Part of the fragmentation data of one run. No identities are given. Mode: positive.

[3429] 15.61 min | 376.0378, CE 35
    307.9420 100
    308.9871 5

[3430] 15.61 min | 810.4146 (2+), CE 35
    308.2270 4
    665.8139 13
    666.4705 13
    679.8167 50
    680.4366 40
    722.5970 19
    727.8715 8
    736.3712 100
    737.0206 76
    788.0646 30
    788.9194 6
    793.5800 12
    994.4734 8
    1065.4436 12
    1066.4202 7
    1164.4658 33
    1165.4873 16
    1166.5378 4
    1221.4933 13
    1222.5391 7

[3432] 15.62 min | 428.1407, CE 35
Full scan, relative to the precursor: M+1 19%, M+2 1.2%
    135.0287 8
    152.0691 100

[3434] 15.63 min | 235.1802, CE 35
    86.0132 100
    87.1041 5

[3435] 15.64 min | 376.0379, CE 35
    307.9786 100
    308.9267 6

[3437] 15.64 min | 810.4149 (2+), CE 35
    665.8147 9
    666.5734 7
    680.0135 52
    680.9919 9
    722.6337 14
    727.6485 4
    736.5142 100
    737.4141 15
    787.7927 9
    788.5613 11
    793.2921 9
    994.3692 4
    1065.3760 8
    1066.4116 6
    1164.4647 21
    1165.5240 11
    1221.5297 9
    1222.4963 5

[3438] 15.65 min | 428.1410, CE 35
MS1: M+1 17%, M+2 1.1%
    135.0020 8
    152.0324 100

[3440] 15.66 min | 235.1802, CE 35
    86.0634 100
    87.1595 5

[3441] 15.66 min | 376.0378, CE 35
    307.9614 100
    308.9469 7

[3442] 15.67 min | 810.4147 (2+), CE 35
    308.1318 4
    666.1021 17
    666.9117 5
    679.7714 55
    680.5421 51
    722.6414 21
    727.7614 8
    736.3728 100
    737.0666 83
    780.2085 4
    787.8355 21
    788.6691 12
    793.1462 14
    793.8796 6
    994.4201 7
    1065.4575 14
    1066.4282 6
    1164.4816 33
    1165.4824 19
    1166.4956 4
    1221.5978 17
    1222.6292 6

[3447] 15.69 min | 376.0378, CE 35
    307.9835 100
    308.9916 5

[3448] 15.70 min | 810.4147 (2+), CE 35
    665.7794 9
    666.5151 8
    680.0383 54
    680.9642 8
    722.5333 13
    727.7028 5
    736.5646 100
    737.4296 13
    787.7911 9
    788.5359 11
    793.1184 8
    1065.4862 8
    1066.4409 5
    1164.5071 23
    1165.5237 11
    1221.4937 8
    1222.5106 6

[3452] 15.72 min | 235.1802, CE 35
    86.0071 100
    87.0495 5

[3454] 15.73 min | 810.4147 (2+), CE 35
    308.1724 5
    438.9147 5
    456.1527 4
    665.8287 15
    666.5217 12
    679.7123 49
    680.5215 52
    722.7103 26
    727.7051 8
    736.2543 100
    737.0318 88
    788.0835 25
    788.8915 5
    792.8513 10
    793.6409 12
    994.4704 9
    1065.4797 12
    1066.5083 8
    1164.5012 34
    1165.5045 18
    1166.5383 7
    1221.4756 15
    1222.5093 8

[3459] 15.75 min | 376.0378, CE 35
    307.9247 100
    309.0512 5

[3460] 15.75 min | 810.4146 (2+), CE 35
    665.9949 12
    679.8405 39
    680.5894 22
    722.3613 9
    723.0740 6
    736.5627 100
    737.4822 13
    787.8413 9
    788.6008 8
    793.3348 6
    793.9825 5
    994.3813 4
    1065.4418 10
    1164.5024 16
    1165.5229 11
    1221.4939 9
    1222.5361 5

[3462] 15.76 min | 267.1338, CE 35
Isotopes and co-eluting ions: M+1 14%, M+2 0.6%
    121.0790 100
    138.0274 79
    221.1324 12
    250.1387 93

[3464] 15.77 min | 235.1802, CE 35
    86.0420 100
    87.0257 5

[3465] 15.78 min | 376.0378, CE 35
    307.9778 100

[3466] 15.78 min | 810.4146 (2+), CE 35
    666.0919 24
    679.8402 50
    680.4963 50
    722.6027 23
    728.2267 6
    736.3063 100
    736.9942 86
    787.9758 25
    788.8852 6
    793.5682 9
    994.3903 7
    995.3892 5
    1065.3687 14
    1066.4080 7
    1164.4387 31
    1165.4833 17
    1166.4846 4
    1221.4893 16
    1222.4907 7
    1223.5247 4

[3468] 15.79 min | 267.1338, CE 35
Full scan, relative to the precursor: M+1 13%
    121.0565 100
    138.0154 73
    221.0911 12
    250.1321 89

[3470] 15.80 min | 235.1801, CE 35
    86.0172 100
    87.1465 6

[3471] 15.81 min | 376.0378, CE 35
    307.9546 100
    308.9814 6

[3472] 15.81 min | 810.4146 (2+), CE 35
    666.0463 12
    679.5973 4
    680.2593 50
    722.6509 13
    727.7173 5
    736.7048 100
    788.0786 15
    793.5820 7
    994.3543 4
    1065.4281 7
    1066.5087 5
    1164.5161 20
    1165.5171 10
    1221.5569 8
    1222.5483 5

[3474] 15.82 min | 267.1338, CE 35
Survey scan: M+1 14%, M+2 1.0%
    121.0469 100
    138.0478 78
    221.1285 14
    250.1079 95

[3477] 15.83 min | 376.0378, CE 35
    307.9619 100

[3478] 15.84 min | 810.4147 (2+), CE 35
    665.8672 8
    666.6041 8
    680.0176 49
    680.9625 8
    722.6451 13
    727.7147 5
    736.5815 100
    737.5004 10
    787.8084 8
    788.5884 10
    793.1386 8
    994.3469 5
    1065.4298 8
    1164.5432 21
    1165.5483 11
    1221.4736 9
    1222.5652 6

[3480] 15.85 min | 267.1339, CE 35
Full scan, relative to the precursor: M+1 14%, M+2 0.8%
    121.0202 100
    138.0338 75
    221.1129 13
    249.2432 4
    250.0920 86

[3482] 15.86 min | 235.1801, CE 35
    86.0420 100
    87.0954 5

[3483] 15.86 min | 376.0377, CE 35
    307.9351 100
    308.9754 6

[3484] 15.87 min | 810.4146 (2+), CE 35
    308.2384 4
    666.0975 21
    679.7792 47
    680.5690 50
    722.6209 22
    727.7271 8
    736.3804 100
    737.0528 78
    787.7868 16
    788.5551 17
    793.2949 8
    994.3723 7
    1065.4360 12
    1066.4458 7
    1164.4611 32
    1165.5336 16
    1166.5186 5
    1221.5718 15
    1222.5078 8

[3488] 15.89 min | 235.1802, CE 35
    86.0580 100
    87.0624 6

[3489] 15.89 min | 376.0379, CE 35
    307.9568 100
    309.0518 6

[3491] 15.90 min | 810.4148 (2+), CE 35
    665.8100 11
    666.5114 16
    680.0338 75
    681.0794 17
    722.6769 24
    728.3757 7
    736.3688 100
    737.0314 72
    788.1137 21
    789.0439 6
    792.8369 4
    793.5939 13
    994.4339 9
    995.4107 5
    1065.4382 12
    1066.3977 9
    1164.4264 31
    1165.4932 18
    1166.4600 6
    1221.5491 13
    1222.4973 8

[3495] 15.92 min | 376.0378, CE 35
    307.9451 100
    308.9926 5

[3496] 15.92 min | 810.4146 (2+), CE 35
    308.2491 5
    456.2419 5
    665.8436 12
    666.5411 13
    680.0060 92
    680.9866 13
    722.3772 12
    723.0702 14
    727.6111 7
    736.2703 100
    737.0227 92
    788.0942 31
    788.9097 5
    793.1984 11
    794.0541 6
    994.3896 8
    1065.4031 12
    1066.4523 8
    1164.4893 35
    1165.4547 20
    1166.4802 6
    1221.5483 17
    1222.5854 7

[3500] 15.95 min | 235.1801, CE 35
    86.0475 100
    87.1381 5

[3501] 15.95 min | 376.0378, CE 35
    307.9634 100

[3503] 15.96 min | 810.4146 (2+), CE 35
    665.8704 10
    666.5770 8
    679.7962 33
    680.5352 27
    722.6081 15
    736.5334 100
    737.4429 14
    787.7954 11
    788.6221 11
    793.1591 8
    1065.4574 8
    1066.4888 4
    1164.5322 17
    1165.5466 12
    1221.5110 9
    1222.5038 6

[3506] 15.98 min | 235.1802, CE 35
    86.0217 100
    87.0923 5

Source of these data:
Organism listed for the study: Cucurbita maxima
Instrument: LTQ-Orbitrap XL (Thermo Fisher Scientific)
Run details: treatment: raw; organism: Cucurbita maxima; isolate: KDRI2022_SE67_CM0001
Study: LC-MS analysis of boiled squash
